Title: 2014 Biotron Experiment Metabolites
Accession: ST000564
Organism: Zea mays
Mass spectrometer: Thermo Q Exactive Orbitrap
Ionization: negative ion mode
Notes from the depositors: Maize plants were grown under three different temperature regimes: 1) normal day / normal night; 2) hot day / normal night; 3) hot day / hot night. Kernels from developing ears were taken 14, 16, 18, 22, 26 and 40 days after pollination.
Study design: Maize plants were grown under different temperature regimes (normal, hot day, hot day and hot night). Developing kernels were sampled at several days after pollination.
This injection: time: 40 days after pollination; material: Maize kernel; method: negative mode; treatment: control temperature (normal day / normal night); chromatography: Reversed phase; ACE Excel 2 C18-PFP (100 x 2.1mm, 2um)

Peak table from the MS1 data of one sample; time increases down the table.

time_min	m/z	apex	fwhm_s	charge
3.21	90.9919	8.0e4	9	-
3.22	96.9597	2.0e5	2	-
3.22	144.9230	5.0e4	239	-
3.22	139.0035	3.6e4	20	-
3.24	234.0979	3.0e4	14	-
3.24	111.0085	5.1e4	5	-
3.24	112.9723	2.9e4	4	-
3.27	191.9322	3.6e4	138	-
3.28	265.0929	3.0e4	12	-
3.29	194.9914	3.1e4	11	-
3.30	191.0558	1.1e5	14	-
3.31	180.8994	1.1e5	256	-
3.32	205.0351	4.7e4	14	-
3.33	90.9938	3.2e4	7	-
3.33	302.8983	3.0e4	12	-
3.34	262.9782	3.3e4	10	-
3.36	129.0194	1.6e5	13	-
3.36	173.0088	1.2e5	14	-
3.36	111.0086	3.8e4	4	-
3.37	175.0244	5.2e4	13	-
3.40	78.9585	3.8e4	25	-
3.41	266.9051	4.0e4	238	-
3.42	111.0085	4.2e4	3	-
3.43	146.9610	2.0e5	49	-
3.46	318.8295	6.3e4	386	-
3.46	208.9166	4.1e4	241	-
3.46	254.8846	3.4e4	122	-
3.48	302.8978	2.9e4	36	-
3.49	100.0036	1.3e5	40	-
3.50	96.9597	2.1e5	11	-
3.52	88.9967	5.3e4	32	-
3.53	384.0284	4.0e4	12	-
3.53	111.0085	3.8e4	4	-
3.54	180.0663	9.5e4	14	-
3.55	248.0536	2.8e5	15	1
3.55	310.0244	3.3e4	13	-
3.55	251.1136	3.2e4	20	-
3.55	320.9240	3.1e4	102	-
3.56	220.9390	1.6e5	218	-
3.56	216.9291	3.6e4	194	-
3.56	289.0870	3.1e4	16	-
3.57	365.1065	5.5e4	19	-
3.57	111.0085	4.4e4	2	-
3.58	219.8926	3.1e4	19	-
3.59	316.0415	1.1e5	16	-
3.59	287.0904	8.4e4	21	1
3.62	96.9597	2.1e5	3	-
3.62	101.0241	6.8e4	53	-
3.63	298.1219	1.4e5	20	-
3.66	96.9597	2.0e5	3	-
3.66	88.9783	4.4e4	3	-
3.67	111.0085	4.2e4	7	-
3.69	101.0240	6.6e4	329	-
3.69	330.9224	3.4e4	172	-
3.69	146.9610	2.1e5	142	-
3.70	328.0450	8.4e4	18	-
3.72	139.0035	3.1e4	91	-
3.74	111.0085	3.9e4	4	-
3.74	88.9783	3.8e4	6	-
3.77	111.0085	4.3e4	4	-
3.77	112.9724	3.8e4	27	-
3.85	75.0081	1.2e5	11	-
3.85	99.0083	7.3e4	258	-
3.86	111.0085	3.7e4	2	-
3.86	121.0294	3.5e4	114	-
3.86	150.9628	6.1e4	213	-
3.89	111.0085	3.9e4	3	-
3.94	219.0772	4.1e4	12	-
3.95	96.9597	2.1e5	19	-
3.96	78.9585	4.0e4	77	-
3.96	100.0036	1.1e5	13	-
3.96	302.8980	2.9e4	11	-
3.97	88.9967	3.8e4	11	-
3.97	111.0085	3.6e4	4	-
4.00	112.9822	6.2e4	11	-
4.02	111.0085	3.9e4	10	-
4.03	88.9784	4.1e4	11	-
4.03	112.9726	3.8e4	2	-
4.08	146.9466	1.0e5	243	-
4.08	174.9339	4.8e4	237	-
4.09	89.0095	3.3e4	9	-
4.14	92.0065	1.3e5	2	-
4.15	96.9597	2.0e5	13	-
4.15	178.9576	1.1e5	233	-
4.15	112.9822	6.5e4	20	-
4.15	286.9333	5.1e4	230	-
4.16	84.9902	1.8e5	169	-
4.16	265.0929	3.2e4	16	-
4.17	152.9585	1.2e5	235	-
4.17	111.0085	3.7e4	2	-
4.18	244.9291	3.1e4	36	-
4.19	148.9435	3.5e4	224	-
4.20	100.0036	1.2e5	18	-
4.20	111.0085	4.3e4	1	-
4.21	172.9403	9.7e4	236	-
4.23	260.0229	3.5e4	22	-
4.24	173.9369	4.4e4	261	-
4.25	111.0085	4.2e4	4	-
4.25	112.9722	4.1e4	16	-
4.27	88.9651	3.5e4	8	-
4.31	111.0085	3.0e4	4	-
4.33	75.0081	1.1e5	20	-
4.34	208.9466	1.0e5	239	-
4.34	186.9647	7.2e4	232	-
4.34	201.9682	7.1e4	224	-
4.34	88.9967	5.3e4	11	-
4.34	222.9474	4.4e4	65	-
4.35	90.9919	9.4e4	16	-
4.35	306.9258	1.5e5	218	-
4.35	276.9339	3.7e4	163	-
4.36	220.9235	3.1e4	245	-
4.37	188.9124	1.9e5	250	-
4.37	268.9521	9.7e4	220	-
4.37	418.9022	6.0e4	157	-
4.38	111.0085	3.7e4	4	-
4.39	96.9597	2.0e5	4	-
4.41	198.9177	7.2e4	256	-
4.42	246.9448	2.4e5	242	-
4.43	157.9785	4.6e4	224	-
4.45	88.9783	5.3e4	16	-
4.45	90.9938	4.0e4	6	-
4.47	298.1219	4.6e4	19	-
4.48	112.9724	3.8e4	5	-
4.48	111.0086	3.6e4	5	-
4.49	88.9968	4.5e4	8	-
4.50	142.9466	2.9e4	154	-
4.51	324.8878	3.4e4	103	-
4.51	111.0085	3.0e4	2	-
4.53	100.0036	1.1e5	15	-
4.54	88.9658	3.1e4	8	-
4.54	302.8975	3.0e4	3	-
4.56	236.9157	3.1e4	84	-
4.57	284.9171	5.6e4	227	-
4.57	240.9103	5.8e4	172	-
4.59	89.0098	3.0e4	8	-
4.59	89.9908	2.1e5	7	-
4.60	196.9205	1.4e5	236	-
4.61	204.0875	4.0e4	17	-
4.62	75.0081	1.1e5	32	-
4.62	111.0085	3.3e4	2	-
4.63	205.0352	3.1e4	18	-
4.63	89.0238	1.1e5	56	-
4.64	223.0645	3.0e4	16	-
4.65	91.0126	3.4e4	26	-
4.66	194.9245	3.2e4	203	-
4.68	111.0085	3.4e4	5	-
4.69	370.8846	3.1e4	221	-
4.71	231.0983	3.1e4	17	-
4.75	154.9465	5.7e4	305	-
4.76	218.9458	2.3e5	242	-
4.76	100.0036	1.3e5	17	-
4.76	256.9004	5.6e4	236	-
4.76	134.9935	4.7e4	66	-
4.76	322.8977	4.1e4	76	-
4.76	328.9069	3.1e4	24	-
4.77	111.0085	3.6e4	19	-
4.82	92.0065	1.6e5	11	-
4.82	144.9422	6.9e4	320	-
4.86	112.9723	4.3e4	7	-
4.89	170.9214	7.0e4	223	-
4.89	290.9344	8.1e4	213	-
4.89	424.9192	7.5e4	211	-
4.89	202.9691	3.2e4	109	-
4.89	352.9048	3.0e4	151	-
4.90	312.9420	3.0e5	224	-
4.90	240.9281	1.9e5	243	-
4.90	232.9023	8.7e4	224	-
4.90	178.9831	5.6e4	144	-
4.91	228.9597	1.4e5	220	-
4.91	128.9805	7.8e4	230	-
4.91	309.1192	3.0e4	21	-
4.91	224.9628	1.8e5	236	-
4.91	314.9322	1.0e5	231	-
4.91	334.9241	4.7e4	105	-
4.92	131.0348	6.5e4	17	-
4.92	202.9410	4.0e4	70	-
4.93	308.9152	1.2e5	234	-
4.93	242.9057	3.9e4	75	-
4.93	262.9353	1.2e5	228	-
4.93	376.9023	6.2e4	222	-
4.93	264.9077	4.0e4	109	-
4.98	173.0455	2.9e4	23	-
4.98	92.0065	1.7e5	11	-
5.00	358.9219	3.0e4	98	-
5.01	78.9585	3.7e4	9	-
5.04	344.8795	3.4e4	19	-
5.05	75.0081	1.0e5	11	-
5.05	88.9970	5.0e4	2	-
5.06	111.0085	3.5e4	3	-
5.07	440.8878	3.4e4	235	-
5.08	92.0065	1.4e5	4	-
5.08	100.0036	1.1e5	34	-
5.10	75.0081	1.0e5	18	-
5.12	112.9723	4.0e4	4	-
5.15	170.9415	1.9e5	359	-
5.15	128.9472	4.0e4	279	-
5.16	248.9183	1.0e5	316	-
5.16	302.8968	3.0e4	13	-
5.17	266.9231	9.1e4	302	-
5.17	111.0085	3.7e4	7	-
